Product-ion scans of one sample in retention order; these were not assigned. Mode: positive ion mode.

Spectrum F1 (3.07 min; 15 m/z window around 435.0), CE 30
mz[182.063]=100
mz[362.099]=42
mz[151.039]=34
mz[91.055]=33
mz[402.063]=30
mz[136.076]=25
mz[387.039]=23
mz[208.953]=17
mz[70.066]=17
mz[84.081]=16
mz[369.028]=15
mz[86.097]=15
mz[282.124]=15
mz[266.012]=14
mz[72.081]=14
mz[222.021]=14
mz[91.761]=13
mz[384.050]=13
mz[72.938]=12
mz[51.941]=12
mz[297.148]=11
mz[220.005]=11
mz[250.964]=11
mz[151.099]=11
mz[238.015]=10
mz[148.076]=10
mz[336.801]=10
mz[149.071]=9

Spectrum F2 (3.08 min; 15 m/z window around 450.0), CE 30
mz[428.134]=100
mz[445.160]=67
mz[429.137]=27
mz[446.163]=20
mz[151.039]=18
mz[154.050]=14
mz[98.060]=13
mz[321.076]=9
mz[267.065]=8
mz[410.122]=7
mz[149.023]=6
mz[201.055]=6
mz[86.097]=6
mz[339.086]=6
mz[430.139]=5
mz[126.055]=5
mz[293.081]=5
mz[58.066]=5
mz[84.081]=5
mz[175.075]=4
mz[226.894]=4
mz[336.805]=4
mz[250.964]=4
mz[182.063]=4
mz[90.948]=3
mz[70.066]=3
mz[72.081]=3
mz[269.082]=3

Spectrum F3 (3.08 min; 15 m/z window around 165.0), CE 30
mz[90.948]=100
mz[104.964]=88
mz[122.974]=81
mz[72.938]=74
mz[84.960]=59
mz[150.969]=59
mz[132.958]=59
mz[56.943]=47
mz[108.958]=39
mz[136.953]=20
mz[157.010]=18
mz[150.951]=15
mz[118.943]=15
mz[102.970]=15
mz[134.973]=15
mz[102.948]=13
mz[61.011]=13
mz[55.935]=13
mz[152.966]=12
mz[163.039]=12
mz[159.013]=12
mz[155.030]=12
mz[130.980]=11
mz[51.941]=11
mz[116.966]=11
mz[123.945]=10
mz[119.951]=10
mz[149.132]=10

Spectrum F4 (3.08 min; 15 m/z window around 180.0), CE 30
mz[151.039]=100
mz[124.052]=72
mz[107.049]=65
mz[150.951]=49
mz[152.966]=33
mz[134.956]=32
mz[79.055]=28
mz[168.961]=25
mz[79.022]=20
mz[61.011]=14
mz[72.938]=13
mz[90.948]=12
mz[152.042]=8
mz[132.959]=7
mz[89.940]=6
mz[173.005]=6
mz[108.053]=5
mz[125.961]=5
mz[95.050]=5
mz[139.075]=4
mz[136.953]=4
mz[56.943]=4
mz[163.977]=4
mz[109.029]=4
mz[177.956]=4
mz[51.941]=4
mz[107.951]=4
mz[108.958]=4

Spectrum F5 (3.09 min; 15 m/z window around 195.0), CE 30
mz[194.117]=100
mz[90.948]=79
mz[72.938]=68
mz[132.958]=67
mz[150.951]=67
mz[135.044]=66
mz[173.005]=61
mz[89.060]=55
mz[84.960]=49
mz[150.969]=49
mz[152.966]=45
mz[134.956]=45
mz[187.021]=45
mz[74.097]=44
mz[177.956]=41
mz[168.961]=40
mz[51.941]=39
mz[118.065]=33
mz[186.937]=32
mz[55.935]=32
mz[185.006]=28
mz[61.011]=27
mz[183.061]=26
mz[164.985]=25
mz[134.973]=24
mz[58.066]=24
mz[67.935]=24
mz[107.049]=23

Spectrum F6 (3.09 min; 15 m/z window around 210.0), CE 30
mz[118.065]=100
mz[72.938]=68
mz[105.034]=63
mz[202.963]=61
mz[90.948]=60
mz[150.951]=58
mz[134.956]=41
mz[196.957]=37
mz[152.967]=35
mz[56.943]=31
mz[146.060]=29
mz[196.933]=28
mz[186.969]=27
mz[179.000]=26
mz[55.935]=25
mz[178.945]=25
mz[51.941]=24
mz[141.000]=24
mz[148.075]=22
mz[168.961]=22
mz[108.958]=21
mz[204.011]=21
mz[207.990]=21
mz[203.016]=20
mz[61.011]=19
mz[99.044]=18
mz[132.958]=18
mz[151.979]=18

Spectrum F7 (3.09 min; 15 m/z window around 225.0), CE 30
mz[84.960]=100
mz[224.927]=23
mz[102.970]=21
mz[224.128]=16
mz[222.043]=13
mz[192.911]=9
mz[120.981]=8
mz[196.932]=8
mz[210.921]=8
mz[91.055]=8
mz[93.070]=7
mz[72.938]=7
mz[110.060]=6
mz[207.990]=5
mz[165.055]=5
mz[90.948]=5
mz[95.050]=5
mz[51.941]=5
mz[58.066]=4
mz[118.065]=4
mz[192.962]=4
mz[210.070]=4
mz[208.883]=4
mz[222.112]=4
mz[121.065]=4
mz[146.060]=3
mz[222.021]=3
mz[220.005]=3

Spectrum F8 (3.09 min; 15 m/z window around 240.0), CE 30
mz[226.893]=100
mz[208.883]=28
mz[58.066]=26
mz[220.025]=21
mz[226.065]=15
mz[222.021]=14
mz[180.888]=12
mz[224.898]=12
mz[51.941]=10
mz[146.060]=10
mz[236.877]=9
mz[240.081]=9
mz[215.901]=8
mz[236.020]=8
mz[72.938]=8
mz[197.891]=8
mz[55.935]=7
mz[123.117]=7
mz[118.065]=6
mz[224.927]=6
mz[238.016]=5
mz[130.065]=5
mz[202.015]=5
mz[218.010]=5
mz[81.070]=5
mz[90.948]=5
mz[218.867]=4
mz[198.898]=4

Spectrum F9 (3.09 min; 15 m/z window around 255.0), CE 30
mz[222.021]=100
mz[238.016]=43
mz[204.010]=34
mz[220.005]=30
mz[118.065]=24
mz[146.060]=22
mz[223.024]=19
mz[72.938]=14
mz[236.000]=13
mz[254.011]=12
mz[56.943]=9
mz[148.076]=8
mz[217.990]=8
mz[208.953]=7
mz[207.990]=7
mz[239.019]=7
mz[221.008]=6
mz[130.065]=6
mz[90.948]=6
mz[205.013]=6
mz[151.979]=6
mz[240.081]=6
mz[84.960]=5
mz[226.963]=5
mz[177.995]=5
mz[181.990]=5
mz[209.985]=5
mz[55.935]=4

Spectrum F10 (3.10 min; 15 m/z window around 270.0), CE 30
mz[222.021]=100
mz[266.010]=87
mz[220.006]=36
mz[226.893]=35
mz[84.960]=29
mz[204.010]=27
mz[238.016]=26
mz[218.868]=21
mz[146.060]=20
mz[255.983]=20
mz[51.941]=19
mz[248.001]=17
mz[223.024]=16
mz[72.938]=15
mz[254.888]=15
mz[236.879]=13
mz[208.883]=13
mz[151.039]=12
mz[219.874]=12
mz[264.913]=11
mz[267.015]=11
mz[254.011]=11
mz[118.065]=10
mz[257.980]=10
mz[264.873]=10
mz[224.898]=9
mz[254.060]=9
mz[56.943]=7

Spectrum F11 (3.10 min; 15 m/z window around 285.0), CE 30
mz[151.039]=100
mz[266.011]=67
mz[222.021]=59
mz[285.159]=33
mz[238.016]=24
mz[204.010]=22
mz[220.005]=21
mz[248.000]=16
mz[226.893]=16
mz[146.060]=14
mz[267.014]=10
mz[118.065]=9
mz[152.042]=9
mz[274.055]=8
mz[223.024]=8
mz[236.000]=7
mz[51.941]=7
mz[218.868]=7
mz[255.149]=7
mz[208.883]=7
mz[72.938]=6
mz[254.010]=6
mz[282.883]=6
mz[208.953]=6
mz[250.963]=5
mz[254.888]=5
mz[264.872]=5
mz[236.878]=5

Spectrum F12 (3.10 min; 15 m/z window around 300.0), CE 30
mz[295.180]=100
mz[297.195]=32
mz[296.183]=23
mz[151.039]=21
mz[226.893]=10
mz[172.094]=9
mz[277.169]=9
mz[298.199]=8
mz[218.868]=8
mz[51.941]=6
mz[81.071]=6
mz[208.884]=5
mz[130.065]=5
mz[236.877]=5
mz[268.904]=5
mz[254.888]=4
mz[298.154]=4
mz[79.055]=4
mz[276.874]=4
mz[84.960]=4
mz[149.071]=4
mz[219.873]=3
mz[154.084]=3
mz[279.185]=3

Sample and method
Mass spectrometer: Thermo Q Exactive Orbitrap
Run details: method: positive ion mode, C18 reversed phase; material: small molecule standard mixes; run type: standard; sample source: standards (STD); pulldowngroup: standards; chromatography: Reversed phase; Thermo Hypersil GOLD aQ C18 (100 x 2.1mm,1.9um)
Project: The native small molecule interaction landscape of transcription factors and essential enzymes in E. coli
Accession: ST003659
